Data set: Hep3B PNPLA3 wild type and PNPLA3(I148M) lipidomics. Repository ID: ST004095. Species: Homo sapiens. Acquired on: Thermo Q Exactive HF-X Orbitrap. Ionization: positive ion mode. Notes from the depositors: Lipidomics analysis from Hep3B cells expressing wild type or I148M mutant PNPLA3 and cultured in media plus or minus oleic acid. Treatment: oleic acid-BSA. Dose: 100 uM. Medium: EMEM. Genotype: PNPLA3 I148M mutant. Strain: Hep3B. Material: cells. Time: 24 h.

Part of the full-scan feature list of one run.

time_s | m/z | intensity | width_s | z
338 | 435.3214 | 4.7e6 | 18 | -
338 | 464.3368 | 3.0e6 | 16 | -
339 | 490.3889 | 6.1e5 | 17 | -
341 | 868.6452 | 7.7e5 | 10 | 2
342 | 451.3613 | 6.6e5 | 17 | -
344 | 819.5165 | 5.0e6 | 13 | 1
344 | 209.0807 | 3.5e6 | 12 | 1
344 | 279.1589 | 3.0e6 | 12 | 1
344 | 436.3250 | 1.4e6 | 18 | -
344 | 520.4358 | 1.1e6 | 17 | -
344 | 408.3106 | 7.2e5 | 12 | 1
345 | 465.3402 | 8.9e5 | 16 | 1
353 | 393.2976 | 1.9e6 | 8 | 1
353 | 371.3154 | 6.1e5 | 11 | 1
359 | 578.4179 | 1.4e6 | 16 | 1
362 | 536.3710 | 7.7e5 | 8 | 1
363 | 552.4023 | 1.4e6 | 17 | -
370 | 745.6564 | 6.2e6 | 27 | -
370 | 723.6007 | 6.1e6 | 27 | 1
370 | 703.6283 | 4.2e6 | 31 | -
370 | 746.6691 | 2.5e6 | 28 | 1
370 | 665.5976 | 1.8e6 | 29 | 1
370 | 683.6081 | 1.5e6 | 32 | 1
370 | 759.6721 | 7.0e5 | 22 | 1
371 | 699.6034 | 1.3e6 | 31 | 1
371 | 718.6458 | 1.1e6 | 70 | -
372 | 725.6874 | 1.5e6 | 24 | 1
372 | 739.5736 | 8.4e5 | 28 | -
373 | 704.6337 | 1.4e6 | 29 | 1
373 | 725.6078 | 8.0e5 | 27 | -
374 | 926.6876 | 1.0e6 | 6 | 2
374 | 623.8029 | 7.6e5 | 8 | 3
383 | 570.4574 | 2.5e6 | 302 | -
383 | 702.2139 | 2.5e6 | 5 | 1
383 | 955.7087 | 9.4e5 | 6 | 2
383 | 729.2244 | 8.6e5 | 5 | 1
383 | 643.1505 | 7.4e5 | 6 | 3
388 | 702.5364 | 1.5e6 | 334 | -
388 | 740.5795 | 6.1e5 | 39 | -
389 | 723.6007 | 7.5e6 | 54 | 1
390 | 745.6563 | 7.0e6 | 40 | -
390 | 526.4312 | 2.4e6 | 279 | 1
390 | 614.4837 | 2.3e6 | 305 | -
390 | 658.5098 | 1.9e6 | 296 | -
390 | 747.6787 | 1.4e6 | 51 | 1
390 | 571.4608 | 8.4e5 | 268 | -
390 | 790.5884 | 7.4e5 | 46 | -
391 | 984.7291 | 9.7e5 | 7 | 2
391 | 662.4975 | 9.2e5 | 7 | 3
394 | 703.6278 | 4.9e6 | 53 | 1
394 | 725.6873 | 1.5e6 | 34 | 1
395 | 746.6635 | 2.9e6 | 37 | -
395 | 312.3258 | 2.9e6 | 8 | 1
395 | 759.6720 | 8.3e5 | 43 | -
396 | 739.5734 | 1.1e6 | 41 | -
396 | 615.4870 | 8.7e5 | 245 | -
397 | 482.4049 | 1.7e6 | 412 | -
400 | 681.8447 | 9.3e5 | 7 | 3
400 | 1013.7500 | 7.3e5 | 6 | 2
402 | 536.4074 | 7.3e5 | 14 | 1
403 | 494.3602 | 1.6e6 | 7 | 1
410 | 701.1922 | 8.8e5 | 6 | 3
411 | 368.4249 | 7.2e5 | 7 | 1
411 | 463.3532 | 1.2e6 | 25 | -
412 | 538.4232 | 1.1e6 | 14 | 1
418 | 720.5434 | 7.1e5 | 7 | 3
420 | 859.6055 | 9.0e5 | 19 | 1
422 | 729.6501 | 1.4e6 | 32 | 1
422 | 666.6010 | 1.2e6 | 52 | -
423 | 419.3154 | 5.4e6 | 29 | 1
423 | 441.2974 | 4.9e6 | 36 | 1
423 | 746.6737 | 2.2e6 | 6 | -
423 | 457.2712 | 1.4e6 | 34 | -
423 | 464.3734 | 1.3e6 | 35 | 1
423 | 482.3240 | 9.3e5 | 37 | 1
423 | 700.6066 | 8.3e5 | 55 | -
423 | 760.6923 | 7.5e5 | 47 | -
424 | 718.6458 | 1.7e6 | 52 | 1
427 | 683.6081 | 2.6e6 | 51 | 1
427 | 665.5975 | 2.6e6 | 52 | -
427 | 699.6033 | 1.9e6 | 56 | -
427 | 683.6568 | 1.3e6 | 49 | -
427 | 312.3259 | 1.2e6 | 8 | 1
427 | 739.8869 | 7.8e5 | 9 | 3
427 | 352.2456 | 6.6e5 | 11 | 1
434 | 338.3415 | 1.8e6 | 14 | 1
434 | 492.4024 | 7.8e5 | 12 | 1
435 | 470.4202 | 9.4e5 | 12 | 1
442 | 297.2787 | 3.1e6 | 7 | 1
442 | 265.2525 | 7.4e5 | 7 | 1
443 | 344.2946 | 1.6e6 | 7 | 1
444 | 776.2321 | 1.6e6 | 6 | -
444 | 777.2328 | 1.3e6 | 6 | 1
447 | 729.6502 | 9.3e5 | 37 | 1
447 | 759.6720 | 8.0e5 | 27 | -
448 | 745.6565 | 6.1e6 | 79 | -
448 | 385.2735 | 5.3e6 | 6 | 1
448 | 867.5168 | 1.6e6 | 6 | 1
448 | 889.4986 | 1.0e6 | 5 | 1
448 | 747.6778 | 8.9e5 | 26 | 1
450 | 746.6626 | 2.5e6 | 30 | -
450 | 725.6875 | 1.1e6 | 36 | 1
452 | 606.4492 | 2.0e6 | 13 | 1
454 | 564.4023 | 1.0e6 | 7 | 1
455 | 673.5279 | 2.4e6 | 13 | 1
462 | 810.5275 | 1.5e6 | 13 | 1
462 | 311.2578 | 7.4e5 | 15 | 1
462 | 860.5435 | 1.1e6 | 6 | 1
462 | 538.3867 | 7.1e5 | 6 | 1
470 | 886.5590 | 9.7e5 | 6 | 1
473 | 836.5437 | 1.9e6 | 7 | 1
473 | 337.2735 | 7.6e5 | 7 | 1
479 | 720.5159 | 6.8e5 | 15 | 1
483 | 778.5133 | 1.3e6 | 6 | 1
487 | 661.5278 | 1.5e6 | 14 | 1
494 | 676.4911 | 1.4e6 | 19 | 1
494 | 798.5639 | 1.2e6 | 21 | 1
494 | 822.5645 | 7.9e5 | 16 | 1
496 | 886.5589 | 1.1e6 | 6 | 1
498 | 340.3573 | 7.5e5 | 7 | 1
500 | 812.5434 | 1.9e6 | 7 | 1
500 | 359.2578 | 7.3e5 | 7 | 1
501 | 818.5899 | 7.5e5 | 23 | 1
502 | 776.5785 | 1.5e6 | 17 | 1
502 | 824.5796 | 7.9e5 | 36 | -
504 | 719.5700 | 1.1e6 | 17 | 1
508 | 687.5433 | 1.1e6 | 23 | 1
509 | 752.5223 | 6.9e6 | 13 | 1
509 | 788.5446 | 1.1e6 | 7 | 1
509 | 271.1514 | 7.5e5 | 166 | -
509 | 522.3919 | 6.3e5 | 9 | 1
511 | 850.2509 | 1.2e6 | 6 | 1
512 | 217.1046 | 6.2e5 | 211 | -
513 | 679.5747 | 1.4e6 | 22 | 1
514 | 717.5540 | 2.9e6 | 10 | 1
514 | 430.3795 | 1.8e6 | 9 | 1
514 | 448.3907 | 1.1e6 | 8 | 1
515 | 429.3726 | 2.0e6 | 7 | -
515 | 469.3652 | 1.3e6 | 7 | 1
520 | 828.5530 | 9.1e5 | 21 | 1
523 | 812.5431 | 2.3e6 | 7 | 1
523 | 313.2734 | 1.4e6 | 8 | 1
524 | 795.5160 | 6.9e5 | 7 | 1
525 | 520.4333 | 8.4e5 | 7 | 1
525 | 657.5925 | 5.6e6 | 26 | 1
525 | 736.4900 | 3.2e6 | 7 | 1
525 | 1022.6614 | 1.4e6 | 6 | 1
525 | 637.6239 | 1.3e6 | 25 | 1
525 | 639.5820 | 1.2e6 | 26 | -
525 | 498.4512 | 8.5e5 | 8 | 1
526 | 566.4540 | 2.1e6 | 19 | -
526 | 352.2454 | 6.9e5 | 15 | -
526 | 874.5431 | 6.3e5 | 5 | 1
527 | 674.6192 | 8.3e5 | 24 | -
529 | 567.4575 | 6.9e5 | 20 | -
530 | 640.5852 | 6.2e5 | 25 | -
531 | 800.5192 | 2.4e6 | 14 | 1
531 | 738.5291 | 9.2e5 | 8 | 1
531 | 285.2422 | 7.2e5 | 9 | 1
533 | 728.5216 | 6.9e6 | 50 | 1
533 | 780.5429 | 5.0e6 | 19 | 1
533 | 712.5264 | 1.1e6 | 9 | 1
533 | 854.5687 | 8.8e5 | 10 | 1
533 | 882.5900 | 6.7e5 | 6 | 1
534 | 803.5210 | 3.6e6 | 7 | 1
534 | 702.5061 | 3.4e6 | 32 | 1
534 | 750.5637 | 2.0e6 | 10 | 1
534 | 859.4819 | 1.4e6 | 7 | 1
534 | 865.4958 | 1.4e6 | 10 | 1
534 | 860.6090 | 1.2e6 | 7 | 1
534 | 866.5885 | 9.4e5 | 6 | 1
534 | 1664.0410 | 7.3e5 | 5 | 1
534 | 675.6132 | 7.2e5 | 16 | -
534 | 865.5701 | 6.8e5 | 6 | -
535 | 900.5587 | 3.6e6 | 5 | 1
535 | 623.5026 | 2.8e6 | 5 | 1
535 | 1659.0852 | 1.6e6 | 4 | 1
535 | 883.5332 | 1.2e6 | 5 | 1
535 | 649.5184 | 1.1e6 | 6 | 1
535 | 1496.0677 | 1.0e6 | 5 | 1
535 | 713.4980 | 6.9e5 | 8 | 1
535 | 722.5324 | 1.2e6 | 12 | -
535 | 490.4613 | 7.9e5 | 8 | 1
536 | 878.5690 | 1.4e6 | 9 | 1
537 | 697.5249 | 6.7e6 | 10 | 1
537 | 530.4541 | 7.9e5 | 8 | 1
538 | 782.4963 | 9.5e5 | 8 | 1
543 | 679.5762 | 7.4e5 | 25 | 1
544 | 772.5484 | 7.5e5 | 16 | 1
545 | 657.5923 | 4.6e6 | 28 | 1
545 | 808.5124 | 1.6e6 | 10 | 1
545 | 639.5823 | 1.0e6 | 25 | -
545 | 724.6024 | 1.5e6 | 17 | -
545 | 776.5779 | 1.3e6 | 16 | -
545 | 352.2454 | 6.5e5 | 13 | -
547 | 762.5061 | 1.0e6 | 8 | 1
547 | 637.6243 | 1.2e6 | 24 | -
547 | 690.5051 | 8.8e5 | 41 | 1
548 | 1153.7194 | 9.4e5 | 6 | 1
549 | 864.5732 | 9.2e5 | 8 | 1
550 | 798.5673 | 1.2e6 | 15 | 1
550 | 531.4073 | 7.4e5 | 11 | 1
551 | 311.2577 | 6.8e6 | 14 | 1
551 | 700.4884 | 5.3e6 | 13 | 1
551 | 747.5165 | 4.4e6 | 14 | 1
551 | 769.4988 | 1.5e6 | 16 | 1
551 | 696.1575 | 6.3e5 | 12 | -
551 | 707.0226 | 6.3e5 | 12 | -
552 | 361.2733 | 2.4e6 | 6 | 1
552 | 683.6084 | 2.3e6 | 70 | -
552 | 739.5138 | 1.0e6 | 10 | 1
552 | 227.0702 | 9.4e5 | 271 | -
552 | 819.5138 | 8.8e5 | 5 | 1
552 | 716.4631 | 6.5e5 | 12 | -
553 | 736.4906 | 8.4e6 | 7 | 1
553 | 814.5585 | 5.7e6 | 6 | 1
553 | 797.5310 | 1.6e6 | 7 | 1
553 | 674.6197 | 6.6e5 | 30 | -
555 | 780.5305 | 3.9e6 | 5 | 1
555 | 682.5609 | 1.4e6 | 6 | -
555 | 824.5825 | 1.1e6 | 13 | 1
555 | 659.5124 | 8.4e5 | 28 | 1
556 | 854.5688 | 4.3e6 | 12 | 1
556 | 700.5714 | 1.0e6 | 7 | -
557 | 766.5376 | 4.5e6 | 14 | 1
557 | 1010.6617 | 8.3e5 | 9 | 1
557 | 634.4795 | 7.9e5 | 13 | -
558 | 387.2889 | 2.2e6 | 7 | 1
559 | 840.5739 | 4.5e6 | 8 | 1
559 | 823.5467 | 1.3e6 | 8 | 1
559 | 845.5300 | 6.2e5 | 7 | 1
563 | 900.5592 | 2.7e6 | 5 | 1
563 | 623.5023 | 1.7e6 | 6 | 1
563 | 942.5816 | 1.2e6 | 6 | 1
563 | 784.4864 | 8.3e5 | 14 | 1
564 | 337.2733 | 7.3e6 | 7 | 1
564 | 773.5316 | 4.1e6 | 7 | 1
564 | 795.5147 | 1.7e6 | 9 | 1
564 | 880.5855 | 1.2e6 | 12 | 1
564 | 812.5230 | 6.7e5 | 8 | 1
564 | 883.5337 | 6.2e5 | 6 | 1
565 | 826.5348 | 5.1e6 | 12 | 1
565 | 720.5368 | 1.6e6 | 8 | 1
565 | 363.2889 | 8.1e5 | 8 | -
565 | 850.5960 | 7.8e5 | 14 | 1
565 | 842.5079 | 6.7e5 | 8 | -
565 | 716.5212 | 2.3e6 | 39 | 1
565 | 698.5564 | 1.6e6 | 8 | 1
565 | 816.5738 | 1.5e6 | 5 | 1
565 | 874.5570 | 1.5e6 | 9 | 1
566 | 776.5188 | 2.3e6 | 12 | 1
566 | 727.5731 | 2.2e6 | 12 | 1
566 | 748.5527 | 2.0e6 | 18 | 1
566 | 684.6114 | 1.3e6 | 76 | -
566 | 680.5463 | 6.8e5 | 9 | 1
566 | 862.4782 | 6.4e5 | 13 | 1
566 | 214.4747 | 6.4e5 | 11 | -
566 | 650.5122 | 6.3e5 | 5 | -
567 | 705.5971 | 7.8e5 | 14 | -
569 | 704.4491 | 1.5e6 | 14 | 1
569 | 743.4800 | 7.8e5 | 19 | -
570 | 926.5744 | 3.7e6 | 7 | 1
570 | 649.5181 | 2.1e6 | 7 | 1
570 | 909.5472 | 1.1e6 | 6 | 1
572 | 704.5942 | 2.0e6 | 17 | -
572 | 750.5069 | 2.0e6 | 7 | 1
572 | 742.4775 | 1.9e6 | 15 | -
572 | 705.5826 | 1.0e6 | 10 | -
572 | 704.6179 | 8.0e5 | 19 | -
573 | 677.5588 | 3.6e6 | 14 | 1
573 | 830.4966 | 8.1e5 | 7 | 1
574 | 566.4184 | 9.5e5 | 7 | 1
574 | 699.0851 | 9.5e5 | 14 | -
574 | 704.5787 | 2.0e6 | 16 | -
574 | 662.4751 | 1.4e6 | 15 | -
575 | 712.4908 | 4.2e6 | 7 | 1
575 | 608.4643 | 1.1e6 | 16 | 1
578 | 830.5690 | 6.8e6 | 16 | 1
579 | 820.5087 | 8.6e5 | 14 | 1
579 | 926.2664 | 6.1e5 | 6 | 1
580 | 742.5375 | 1.6e6 | 50 | -
580 | 856.5113 | 1.0e6 | 8 | -
581 | 924.2695 | 8.5e5 | 6 | -
582 | 708.5542 | 6.8e5 | 13 | -
583 | 798.5626 | 6.6e5 | 13 | -
583 | 859.5330 | 6.3e6 | 6 | 1
583 | 788.5220 | 5.6e6 | 8 | 1
583 | 1227.7565 | 4.6e6 | 8 | 1
583 | 1040.6733 | 2.1e6 | 6 | 1
583 | 881.5150 | 1.6e6 | 5 | 1
583 | 736.5464 | 8.0e5 | 18 | 1
583 | 1590.0679 | 7.9e5 | 5 | -
583 | 369.3512 | 6.6e5 | 14 | -
584 | 1249.7376 | 2.2e6 | 7 | 1
584 | 1244.7819 | 1.9e6 | 8 | 1
584 | 523.4722 | 1.7e6 | 6 | 1
584 | 721.5866 | 1.4e6 | 10 | 1
584 | 597.4882 | 1.1e6 | 9 | 1
584 | 760.4871 | 8.5e5 | 7 | -
585 | 768.4930 | 2.8e6 | 14 | 1
585 | 888.4958 | 6.6e5 | 14 | 1
586 | 711.5405 | 7.8e6 | 9 | 1
586 | 325.2735 | 2.2e6 | 7 | 1
586 | 778.5605 | 1.9e6 | 7 | 1
586 | 857.5888 | 1.7e6 | 19 | 1
586 | 1460.0677 | 1.5e6 | 14 | 1
586 | 750.5627 | 1.3e6 | 13 | 1
586 | 761.5330 | 1.1e6 | 7 | -
586 | 780.4697 | 8.8e5 | 12 | -
586 | 1511.0867 | 7.5e5 | 12 | -
587 | 688.4910 | 4.3e6 | 9 | 1
587 | 774.5720 | 2.4e6 | 29 | 1
587 | 799.5487 | 1.1e6 | 11 | 1
587 | 730.1781 | 7.3e5 | 13 | -
587 | 1434.0516 | 6.1e5 | 21 | -
588 | 339.2891 | 7.0e6 | 16 | 1
588 | 840.5739 | 5.9e6 | 7 | 1
588 | 816.5738 | 3.7e6 | 8 | 1
588 | 387.2891 | 2.3e6 | 8 | 1
588 | 736.3427 | 1.9e6 | 10 | -
588 | 823.5488 | 1.7e6 | 6 | 1
589 | 856.5848 | 3.5e6 | 21 | -
589 | 730.6142 | 2.8e6 | 22 | 1
589 | 363.2890 | 2.0e6 | 8 | 1
589 | 724.7989 | 1.9e6 | 10 | -
589 | 737.3596 | 9.1e5 | 7 | -
589 | 1510.0841 | 8.9e5 | 13 | -
589 | 725.7908 | 8.8e5 | 6 | -
589 | 857.5133 | 7.5e5 | 18 | -
590 | 852.5589 | 6.1e6 | 6 | 1
590 | 1615.0799 | 1.8e6 | 7 | 1
590 | 734.5500 | 1.3e6 | 18 | -
590 | 214.4744 | 1.2e6 | 16 | -
590 | 924.5021 | 8.0e5 | 5 | -
590 | 743.5405 | 7.9e5 | 59 | -
590 | 766.5953 | 7.8e5 | 18 | -
590 | 826.5932 | 7.6e5 | 18 | -
591 | 907.5301 | 6.5e6 | 7 | 1
591 | 1787.1179 | 3.0e6 | 5 | 1
591 | 838.5574 | 1.2e6 | 12 | 1
591 | 1770.0923 | 8.5e5 | 4 | 1
592 | 738.5330 | 2.0e6 | 4 | -
592 | 730.5976 | 2.0e6 | 17 | 1
592 | 730.6364 | 1.0e6 | 23 | -
592 | 923.4957 | 1.5e6 | 6 | -
592 | 929.5120 | 8.5e5 | 10 | -
592 | 878.6221 | 7.7e5 | 8 | -
592 | 282.2788 | 6.3e5 | 28 | -
593 | 721.5023 | 1.7e6 | 15 | 1
594 | 814.5367 | 6.1e5 | 6 | 1
595 | 792.5534 | 6.7e6 | 14 | 1
596 | 928.5911 | 2.5e6 | 6 | 1
596 | 651.5343 | 1.8e6 | 6 | 1
596 | 720.4951 | 1.5e6 | 8 | -
596 | 911.5651 | 8.5e5 | 7 | 1
597 | 806.4965 | 1.0e6 | 10 | 1
598 | 719.5708 | 2.3e6 | 10 | 1
598 | 756.6165 | 7.8e5 | 10 | -
600 | 778.5352 | 8.7e6 | 20 | 1
600 | 714.5056 | 7.1e6 | 10 | 1
600 | 800.5903 | 7.1e5 | 14 | -
600 | 536.5036 | 6.6e5 | 14 | -
600 | 686.5564 | 6.6e5 | 10 | 1
601 | 878.5746 | 3.3e6 | 7 | 1
601 | 861.5468 | 1.1e6 | 10 | 1
601 | 756.4742 | 8.6e5 | 18 | -
602 | 750.5074 | 4.2e6 | 8 | 1
602 | 764.5469 | 4.0e6 | 7 | 1
602 | 601.5185 | 3.8e6 | 7 | 1
602 | 739.5341 | 1.1e6 | 8 | -
602 | 782.4935 | 9.4e5 | 5 | -
603 | 715.5741 | 6.0e6 | 14 | 1
603 | 818.5690 | 5.1e6 | 14 | 1
603 | 832.5105 | 2.3e6 | 7 | 1
603 | 722.5691 | 1.0e6 | 21 | -
604 | 734.5684 | 6.5e5 | 14 | -
605 | 774.2182 | 2.0e6 | 11 | -
605 | 786.9694 | 2.0e6 | 11 | -
605 | 787.9833 | 1.0e6 | 10 | -
605 | 748.5181 | 9.8e5 | 13 | -
605 | 775.2090 | 9.4e5 | 12 | -
605 | 794.5079 | 8.3e5 | 19 | 1
606 | 834.5842 | 3.9e6 | 14 | -
606 | 824.5912 | 2.2e6 | 12 | 1
606 | 1560.1006 | 1.5e6 | 10 | 1
606 | 1511.0868 | 9.2e5 | 9 | 1
607 | 1046.6583 | 3.9e6 | 8 | 1
607 | 520.5083 | 2.7e6 | 7 | 1
607 | 818.5083 | 2.7e6 | 12 | 1
607 | 702.5348 | 1.0e6 | 70 | -
607 | 836.5888 | 6.1e5 | 7 | -
608 | 836.5440 | 4.0e6 | 9 | 1
608 | 1006.6678 | 2.4e6 | 7 | 1
608 | 780.6622 | 1.2e6 | 10 | -
608 | 870.5229 | 7.9e5 | 12 | -
608 | 803.0368 | 6.5e5 | 6 | -
609 | 1041.7036 | 5.0e6 | 7 | 1
609 | 1537.1038 | 9.4e5 | 15 | 1
609 | 883.6030 | 6.9e5 | 27 | -
609 | 246.1011 | 6.4e5 | 9 | -
